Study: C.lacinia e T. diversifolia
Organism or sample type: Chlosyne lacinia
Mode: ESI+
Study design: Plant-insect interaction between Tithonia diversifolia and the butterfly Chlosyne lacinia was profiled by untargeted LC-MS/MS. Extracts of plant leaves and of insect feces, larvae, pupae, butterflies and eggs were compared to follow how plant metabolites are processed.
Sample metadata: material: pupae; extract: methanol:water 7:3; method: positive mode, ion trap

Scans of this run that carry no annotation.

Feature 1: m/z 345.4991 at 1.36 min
strong (>30%): 328.217 286.158 269.214 192.145 152.145 134.146
medium (5-30%): 194.094
weak (<5%): 327.344 251.117 193.162

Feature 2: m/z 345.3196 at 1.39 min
strong (>30%): 286.170 269.149 192.176 154.162 152.146 123.155
medium (5-30%): 328.150 193.108 150.176 134.172

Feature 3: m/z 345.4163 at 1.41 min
strong (>30%): 286.201 192.138 154.191 152.177
medium (5-30%): 328.188 303.355 269.159 193.156 137.158 134.150

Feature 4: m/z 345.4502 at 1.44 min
strong (>30%): 192.159 152.176
medium (5-30%): 328.155 286.136 269.166 154.174 134.158
weak (<5%): 303.311 193.148 164.115

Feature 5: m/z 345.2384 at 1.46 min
strong (>30%): 192.090 154.187 152.152
medium (5-30%): 328.164 309.336 286.148 269.145 268.095 194.149 193.204

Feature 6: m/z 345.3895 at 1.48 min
strong (>30%): 328.199 192.132 154.177 152.158 123.161
medium (5-30%): 286.182 269.158 194.168 150.139 137.155

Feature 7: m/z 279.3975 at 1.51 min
strong (>30%): 219.162 205.109 149.123
medium (5-30%): 223.104 201.173 200.117
weak (<5%): 262.156 261.180 251.211 189.116

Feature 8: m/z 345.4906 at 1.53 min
strong (>30%): 286.160 154.167 152.182 137.179 123.158
medium (5-30%): 328.185 269.116 194.161 192.152 134.165

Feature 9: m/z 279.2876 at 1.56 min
strong (>30%): 219.152 205.085 149.118
medium (5-30%): 223.210 201.093 167.112
weak (<5%): 235.179 234.211 233.169 191.074

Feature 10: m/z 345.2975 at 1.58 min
strong (>30%): 192.152 154.181 152.174 123.149
medium (5-30%): 328.158 286.190 269.164 194.242 151.172 137.135

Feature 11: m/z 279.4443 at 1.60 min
strong (>30%): 219.138 205.166 149.114
medium (5-30%): 220.081 201.133
weak (<5%): 243.148 191.123 183.179 167.085 143.148

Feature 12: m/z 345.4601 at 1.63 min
strong (>30%): 152.138 137.172
medium (5-30%): 328.334 328.136 303.226 286.242 269.119 194.075 193.106 192.097

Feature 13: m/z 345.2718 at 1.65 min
strong (>30%): 152.153
medium (5-30%): 328.181 303.156 286.092 269.138 235.148 193.148 192.126 154.160
weak (<5%): 194.093

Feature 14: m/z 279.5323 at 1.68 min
strong (>30%): 219.139 205.092 149.132
medium (5-30%): 201.153
weak (<5%): 261.163 243.214 225.117 220.123 167.179

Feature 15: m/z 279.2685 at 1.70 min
strong (>30%): 219.112 205.163 149.105

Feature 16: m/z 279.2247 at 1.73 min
strong (>30%): 219.141 205.102 149.131
medium (5-30%): 234.148 201.142 197.170
weak (<5%): 261.148 233.056 218.086 165.179

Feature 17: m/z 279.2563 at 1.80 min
strong (>30%): 219.099 149.115
medium (5-30%): 261.297 205.164
weak (<5%): 262.211 260.148 233.179 220.054 201.068 167.148

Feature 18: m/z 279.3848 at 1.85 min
strong (>30%): 219.133 205.155 149.130
medium (5-30%): 201.116
weak (<5%): 251.117 220.214 191.072 187.179 173.148 159.179

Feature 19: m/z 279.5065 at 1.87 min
strong (>30%): 219.123 205.121 149.111
medium (5-30%): 201.139
weak (<5%): 261.170 223.135 215.117 191.233 136.117

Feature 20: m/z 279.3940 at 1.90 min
strong (>30%): 219.140 205.124 149.131
medium (5-30%): 261.212 204.777 201.104 167.080
weak (<5%): 223.211 215.148

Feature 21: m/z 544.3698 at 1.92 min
strong (>30%): 527.254 481.207 471.251 309.138
medium (5-30%): 429.247 382.244 365.171 347.136 319.129 267.147

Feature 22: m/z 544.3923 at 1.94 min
strong (>30%): 527.249 481.218 471.227 365.166 309.173
medium (5-30%): 509.229 429.211 382.219 319.156 267.155

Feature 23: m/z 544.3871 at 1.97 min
strong (>30%): 527.206 481.224 471.251 365.157 319.160 309.140 267.189
medium (5-30%): 429.240 382.158 266.194

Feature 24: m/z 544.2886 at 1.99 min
strong (>30%): 527.223 481.211 471.235 365.192 319.164 309.195 267.140
medium (5-30%): 429.209 364.131 347.198

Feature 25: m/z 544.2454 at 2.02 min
strong (>30%): 527.221 481.234 471.224 365.150 309.178
medium (5-30%): 429.231 382.229 347.134 319.156 267.166

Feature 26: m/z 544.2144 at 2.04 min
strong (>30%): 527.223 481.225 471.241 365.150 319.159 309.166 267.155
medium (5-30%): 429.204 382.151 364.146

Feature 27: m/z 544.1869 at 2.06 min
strong (>30%): 527.248 481.227 471.245 365.118 309.161
medium (5-30%): 526.266 429.203 364.146 319.173 267.141

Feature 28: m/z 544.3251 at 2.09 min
strong (>30%): 527.194 481.227 471.229 365.120 319.164 309.187 267.169
medium (5-30%): 429.241 382.247 364.124

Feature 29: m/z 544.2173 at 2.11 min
strong (>30%): 527.235 481.213 471.232 309.157 267.177
medium (5-30%): 509.183 429.220 382.174 365.184 319.102

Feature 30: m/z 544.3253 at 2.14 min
strong (>30%): 527.246 481.230 471.250 365.158 309.162
medium (5-30%): 509.203 429.251 382.208 319.180 267.186

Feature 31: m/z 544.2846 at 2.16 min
strong (>30%): 527.242 481.240 471.239 365.166 309.173 267.119
medium (5-30%): 509.135 429.194 382.167 319.155

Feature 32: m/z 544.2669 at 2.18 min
strong (>30%): 527.234 481.214 471.253 365.131 309.184
medium (5-30%): 429.248 382.196 347.179 319.142 267.151

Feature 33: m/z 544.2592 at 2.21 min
strong (>30%): 527.215 481.168 471.238 365.171 319.191 309.156
medium (5-30%): 509.187 429.226 382.145 267.149

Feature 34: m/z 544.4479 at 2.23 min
strong (>30%): 527.238 481.218 471.192 365.147 309.162 267.162
medium (5-30%): 528.284 429.212 382.210 319.153

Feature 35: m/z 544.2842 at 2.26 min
strong (>30%): 527.233 481.263 471.222 309.178
medium (5-30%): 382.129 365.171 347.136 319.104 267.089 266.188

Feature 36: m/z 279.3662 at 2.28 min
strong (>30%): 219.136 205.136 149.124
medium (5-30%): 220.192 201.094
weak (<5%): 262.180 225.180 223.142

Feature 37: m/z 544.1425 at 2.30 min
strong (>30%): 527.209 526.227 481.223 471.270 365.152 364.139 309.166 267.174
medium (5-30%): 429.199 319.166

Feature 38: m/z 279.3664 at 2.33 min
strong (>30%): 219.108 205.148 149.133
medium (5-30%): 223.135 201.112
weak (<5%): 237.212 215.023 177.085 168.179

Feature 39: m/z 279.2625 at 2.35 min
strong (>30%): 219.165 205.087 149.114
medium (5-30%): 223.193 201.121
weak (<5%): 262.242 250.180 191.054 175.086 167.086

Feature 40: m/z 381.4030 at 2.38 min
strong (>30%): 364.124 275.207 261.200 243.202 225.180 215.203
medium (5-30%): 201.197 197.222 181.112 137.117

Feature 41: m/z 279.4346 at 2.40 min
strong (>30%): 219.106 205.162 149.121
medium (5-30%): 261.109 201.185
weak (<5%): 243.167 223.091 197.242 177.211

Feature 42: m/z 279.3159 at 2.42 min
strong (>30%): 219.109 205.135 149.124
medium (5-30%): 237.240 223.165 201.091
weak (<5%): 201.205

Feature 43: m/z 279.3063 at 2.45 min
strong (>30%): 219.143 205.138 149.140
medium (5-30%): 201.091
weak (<5%): 225.117 191.136 119.148

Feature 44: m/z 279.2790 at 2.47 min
strong (>30%): 219.120 205.109 149.115
medium (5-30%): 223.132
weak (<5%): 261.151 260.146 251.220 201.150 191.146 111.086

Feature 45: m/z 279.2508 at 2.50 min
strong (>30%): 219.141 205.099 149.141
medium (5-30%): 261.175
weak (<5%): 260.080 237.242 232.211 215.149 201.175 167.086

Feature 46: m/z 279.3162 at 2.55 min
strong (>30%): 219.100 205.099 149.122
medium (5-30%): 243.130 201.122
weak (<5%): 262.211 261.205 236.992 179.179 161.116

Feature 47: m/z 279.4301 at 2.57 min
strong (>30%): 219.126 205.098 149.112
medium (5-30%): 201.186 191.167
weak (<5%): 261.122 205.247 192.086 177.148 167.064

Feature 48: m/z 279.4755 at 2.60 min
strong (>30%): 219.138 205.111 149.134
medium (5-30%): 201.192
weak (<5%): 191.168 169.117

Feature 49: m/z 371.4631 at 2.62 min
strong (>30%): 259.277 147.173 129.148
medium (5-30%): 355.102 353.154 241.246
weak (<5%): 349.180 148.031 131.087

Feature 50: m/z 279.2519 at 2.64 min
strong (>30%): 219.125 205.110 149.136
medium (5-30%): 201.057
weak (<5%): 225.211 223.172 197.117 173.117 163.085

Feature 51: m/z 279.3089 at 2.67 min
strong (>30%): 219.131 205.106 149.114
medium (5-30%): 223.121
weak (<5%): 261.204 201.163

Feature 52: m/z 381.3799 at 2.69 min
strong (>30%): 261.200 243.188 215.182 197.181
medium (5-30%): 275.224 233.201 225.215 205.174 201.174 199.211

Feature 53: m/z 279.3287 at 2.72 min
strong (>30%): 219.142 205.123 149.097
medium (5-30%): 201.150
weak (<5%): 249.273 237.086 233.180 223.249 191.222

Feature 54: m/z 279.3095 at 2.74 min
strong (>30%): 219.120 205.124 149.127
medium (5-30%): 201.107
weak (<5%): 243.117 233.142 225.149 223.198 220.242 204.025

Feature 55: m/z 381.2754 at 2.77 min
strong (>30%): 275.189 261.190 243.172 225.175 215.205 197.162 181.140
medium (5-30%): 293.171 173.221 161.163

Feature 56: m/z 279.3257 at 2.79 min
strong (>30%): 219.137 205.125 149.140
medium (5-30%): 261.234
weak (<5%): 243.211 153.180

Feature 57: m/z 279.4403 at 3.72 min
strong (>30%): 219.146 205.161 149.112
medium (5-30%): 233.154 223.118 204.841 201.187 191.138 177.055
weak (<5%): 185.180

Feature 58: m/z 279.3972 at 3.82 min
strong (>30%): 219.125 205.116 149.104
medium (5-30%): 233.111 201.961 201.119 173.139 167.190
weak (<5%): 204.761 120.063

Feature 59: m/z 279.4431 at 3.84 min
strong (>30%): 219.132 205.144 149.117
medium (5-30%): 201.078 191.196
weak (<5%): 243.129 223.086

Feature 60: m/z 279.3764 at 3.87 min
strong (>30%): 219.188 205.135 149.123
medium (5-30%): 261.168 223.193 201.167 191.158
weak (<5%): 187.148 167.195 121.148
